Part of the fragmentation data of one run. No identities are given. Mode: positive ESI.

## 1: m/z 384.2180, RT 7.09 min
102.0327;1 110.0212;1 111.0223;2 230.0812;1 368.1869;1 370.2019;3 384.2186;100

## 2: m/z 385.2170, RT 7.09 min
109.1019;13 115.0546;12 170.0608;21 171.0688;35 198.0565;45 199.0634;66 200.0718;100 201.0763;33 212.0726;27 213.0766;19
214.0886;12 216.0682;28 224.0711;15 227.0907;12 230.0453;97 230.0834;14 231.0484;31 232.0564;19 244.0532;22 244.0630;18
245.0615;25 258.0706;17

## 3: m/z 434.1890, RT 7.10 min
346.1613;100 347.1644;19 348.1561;23 348.1657;11 395.1491;8 416.2475;57 417.2495;18

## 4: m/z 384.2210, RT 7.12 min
107.0865;11 109.1031;17 170.0616;10 171.0688;31 198.0559;39 199.0641;48 200.0729;77 212.0725;30 214.0880;10 216.0675;25
217.0314;15 218.0401;12 224.0727;10 226.0888;11 230.0393;60 230.0480;26 231.0467;34 232.0553;53 244.0548;100 245.0615;72
258.0702;46 272.0883;19

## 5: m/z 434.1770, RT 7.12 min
346.1602;7 347.1635;1 348.1581;2 416.2451;1 434.1774;100

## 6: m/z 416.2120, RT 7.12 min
109.1014;8 166.0508;8 184.0615;13 189.1650;30 200.0706;9 201.0794;16 207.1758;26 212.0582;17 226.0876;7 228.1030;7
230.0828;52 231.0877;9 242.1185;14 258.1150;34 259.1169;7 328.1552;14 372.2191;100 373.2223;23 380.1871;44 381.1910;8
398.1974;94 399.2014;25

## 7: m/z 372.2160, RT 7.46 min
109.1007;9 115.0537;19 130.0636;15 142.0647;5 143.0493;5 144.0443;6 146.0590;7 170.0596;23 171.0675;59 172.0707;8
198.0537;64 199.0615;93 200.0686;37 212.0695;51 213.0739;10 214.0842;14 216.0650;100 217.0660;18 224.0697;8 226.0844;30
238.0858;10 244.0958;6

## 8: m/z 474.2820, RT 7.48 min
105.0693;61 107.0851;36 109.1008;100 117.0692;65 119.0860;23 121.1008;18 123.1167;33 131.0828;19 133.1000;42 135.1140;14
137.0953;14 141.0697;18 147.1158;23 158.0956;14 159.0782;14 176.1072;16 177.0898;14 227.0721;15 244.0468;10 371.0928;11
414.0750;11 431.1097;11

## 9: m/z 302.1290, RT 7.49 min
102.0339;11 109.1014;14 194.0358;3 230.0352;4 231.0439;22 232.0529;75 233.0407;6 233.0574;20 234.0314;11 234.0485;26
234.0578;8 235.0564;4 244.0533;4 245.0600;13 246.0673;17 247.0584;5 248.0465;4 248.0677;3 258.0680;12 260.0661;4
273.0903;5 302.1312;100

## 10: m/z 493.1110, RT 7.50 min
227.0694;58 316.0703;36 330.0868;47 344.0646;35 348.0962;40 372.0594;56 386.0753;47 387.0820;42 389.0626;33 397.0667;32
400.0544;100 401.0616;78 414.0704;88 415.0765;86 416.0817;33 417.0583;55 429.0574;60 429.0932;31 432.0802;43 443.0721;44
445.0517;42 447.1036;64

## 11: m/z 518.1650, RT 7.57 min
219.9927;2 221.9903;1 253.1802;4 265.9983;4 267.0004;1 267.9959;4 454.1553;2 456.1535;1 472.1673;3 473.1674;1
474.1627;2 475.1656;1 482.1503;3 483.1514;1 484.1474;3 485.1506;1 500.1601;23 501.1640;9 502.1592;20 503.1624;6
504.1539;3 518.1718;100

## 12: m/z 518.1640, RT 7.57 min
123.1177;6 189.1639;37 207.1745;47 208.1773;8 219.9922;40 221.9897;26 224.2013;7 225.1844;12 234.1836;6 252.1959;14
253.1800;100 254.1825;14 265.9979;35 267.9948;27 270.2059;6 368.1848;9 454.1536;19 455.1553;6 456.1516;14 472.1634;9
474.1626;8 500.1580;8

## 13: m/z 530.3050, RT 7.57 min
107.0862;26 109.1015;90 111.1171;26 121.1014;40 123.1167;41 133.1004;29 135.1169;49 139.0752;23 147.1193;21 149.1315;25
161.1326;26 163.1494;23 177.0905;31 191.1797;32 217.1959;67 235.2053;24 245.1926;25 263.1990;82 281.2111;30 290.1375;22
302.1275;26 446.1716;100

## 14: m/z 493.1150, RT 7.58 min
227.0709;58 316.0732;40 330.0889;51 348.0995;41 358.0845;37 372.0632;58 386.0788;55 387.0849;50 389.0660;38 397.0708;39
400.0582;99 401.0645;91 414.0740;100 415.0809;89 416.0863;39 417.0614;61 428.0530;36 429.0607;65 432.0846;47 443.0756;52
445.0560;47 447.1075;69

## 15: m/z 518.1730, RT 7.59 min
123.1168;11 189.1636;48 207.1744;71 219.9926;48 221.9897;35 224.2012;14 225.1851;20 234.1861;10 235.1692;12 252.1963;17
253.1806;100 254.1840;21 265.9987;41 267.9952;35 270.2057;10 368.1854;13 454.1548;27 456.1499;22 472.1653;15 474.1641;13
500.1589;16 502.1550;11

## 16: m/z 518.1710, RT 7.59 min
105.0707;28 107.0866;35 109.1013;100 111.1153;10 119.0853;22 121.1009;21 123.0804;16 123.1167;32 133.1010;47 135.1189;14
137.0930;10 147.1165;34 151.1112;12 165.1619;9 166.9888;10 176.9688;12 189.1624;26 202.9648;19 204.9608;19 219.9926;79
221.9873;45 221.9939;23

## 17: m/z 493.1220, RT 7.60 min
447.1071;12 448.1111;3 457.0919;2 475.1031;100 476.1061;30 477.1076;6

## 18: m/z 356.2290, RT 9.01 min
111.0179;2 200.0696;100 201.0729;15 214.0859;7 228.1004;8 240.0998;3 242.1161;17 243.1190;3 268.1320;8 338.2087;15
339.2116;5

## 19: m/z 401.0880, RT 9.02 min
105.0720;32 109.0641;42 109.1009;60 116.0524;87 122.9979;30 123.1149;98 128.0616;55 129.0681;67 143.0853;34 156.0910;30
157.0601;37 165.0695;30 170.9827;29 171.0794;63 179.0244;34 182.9815;100 184.9798;34 193.0397;59 195.0798;35 199.0728;34
249.0318;37 261.0288;52

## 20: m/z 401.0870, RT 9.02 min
109.0994;1 116.0518;2 123.1145;2 255.9298;1 257.9330;1 283.1289;1 305.0909;5 306.0878;1 307.0878;1 347.0998;9
348.0994;2 349.0887;1 349.1003;1 350.1009;1 355.0786;1 356.0832;1 383.0745;2 385.0726;2 387.2104;2 401.0850;100

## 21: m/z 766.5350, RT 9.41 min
133.0858;1 766.5342;100

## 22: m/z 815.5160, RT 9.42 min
705.4880;1 722.5138;2 723.5118;1 727.4282;1 729.4265;1 815.5257;100

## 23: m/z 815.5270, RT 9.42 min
427.2211;1 729.4163;1 815.5211;100

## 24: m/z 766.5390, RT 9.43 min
102.0345;1 110.0183;1 111.0208;2 112.0187;1 678.4827;1 722.5076;2 723.5057;1 727.4577;1 743.4423;1 749.5067;2
750.5140;1 766.5328;100

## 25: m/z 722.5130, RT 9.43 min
131.0713;2 133.0869;7 175.0989;2 177.1137;6 178.1183;1 211.1371;1 219.1242;1 221.1406;2 247.2106;1 265.1667;3
279.1662;1 291.2336;6 292.2414;1 309.1944;3 335.2594;2 353.2188;2 579.3436;2 705.4832;33 706.4865;16 707.4883;4
708.4951;1 722.5100;100

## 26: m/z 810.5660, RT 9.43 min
131.0712;21 133.0875;100 147.0818;5 165.0926;5 175.0941;5 175.1013;11 177.1140;52 191.1074;5 209.1209;6 211.1329;7
219.1236;9 221.1407;12 247.2100;16 273.2235;7 291.2348;58 292.2397;11 335.2594;10 705.4899;9 722.5122;14 723.5164;6
793.5342;14 810.5651;23

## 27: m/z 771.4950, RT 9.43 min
685.3802;1 771.4924;100

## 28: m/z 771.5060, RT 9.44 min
770.4618;1 771.3843;1 771.4225;1 771.4920;100 771.5998;1

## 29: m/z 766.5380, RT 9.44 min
102.0350;1 110.0194;1 111.0212;3 112.0180;1 131.0708;2 133.0868;4 175.0992;2 177.1138;4 221.1392;1 265.1658;1
291.2336;3 309.1917;1 335.2599;2 397.2464;1 722.5092;3 723.5125;2 727.4655;1 743.4363;2 749.5084;23 750.5115;13
751.5129;3 766.5352;100

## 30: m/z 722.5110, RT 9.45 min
121.0646;5 131.0706;13 133.0858;100 134.0894;9 147.0809;7 165.0910;8 175.0953;9 177.1119;39 191.1057;8 209.1163;7
211.1331;4 221.1364;8 247.2056;27 248.2087;6 255.1586;6 273.2210;12 289.2540;4 291.2311;68 292.2358;14 335.2572;8
705.4766;5 722.5005;6

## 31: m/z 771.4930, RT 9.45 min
133.0871;1 685.3759;2 771.4859;100

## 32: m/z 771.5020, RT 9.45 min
771.3364;1 771.3749;1 771.4120;1 771.4897;100

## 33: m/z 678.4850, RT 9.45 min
131.0712;3 133.0867;15 175.0970;4 177.1129;12 221.1399;4 235.1343;2 247.2050;3 265.1656;4 291.2317;11 292.2381;2
309.1906;3 317.2484;2 335.2611;5 336.2614;2 353.2157;2 535.3099;5 573.3972;2 617.4266;2 661.4537;61 662.4567;26
663.4587;6 678.4800;100

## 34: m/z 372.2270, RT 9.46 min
171.0694;2 198.0573;3 199.0653;14 200.0712;5 212.0732;5 216.0685;100 216.1966;3 217.0717;15 226.0888;4 227.0952;2
230.0837;4 238.0890;2 244.0996;5 258.1154;4

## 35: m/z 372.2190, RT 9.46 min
115.0559;16 130.0671;10 142.0670;5 143.0510;4 143.0743;4 144.0470;5 170.0623;23 171.0700;51 172.0738;8 198.0578;60
199.0652;95 200.0714;30 201.0764;5 212.0736;41 213.0775;9 216.0686;100 217.0717;15 224.0735;8 225.0794;4 226.0890;22
227.0939;6 238.0893;10

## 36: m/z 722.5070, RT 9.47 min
102.0480;1 103.0564;1 104.0521;1 115.0559;5 116.0524;1 118.0678;1 130.0657;2 142.0665;1 143.0507;1 143.0737;1
170.0623;1 171.0700;3 172.0733;1 198.0571;1 199.0647;2 216.0682;1 705.4829;2 706.4849;1 722.5112;100

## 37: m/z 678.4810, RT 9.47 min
131.0721;4 133.0872;18 175.0981;6 177.1132;15 178.1174;2 221.1398;6 235.1367;2 255.1608;2 265.1668;6 291.2342;12
309.1945;5 317.2491;2 335.2617;7 336.2609;2 353.2170;2 535.3138;6 573.4064;2 617.4312;3 661.4572;65 662.4606;29
663.4604;7 678.4829;100

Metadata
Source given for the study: Fungus from Brazilian amazon
Acquired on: Xevo G2-S QTof
Run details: setting: Brazilian Amazon; method: Xevo G2-S QTof
Dataset: Metabolomic of Fungus from Brazilian amazon
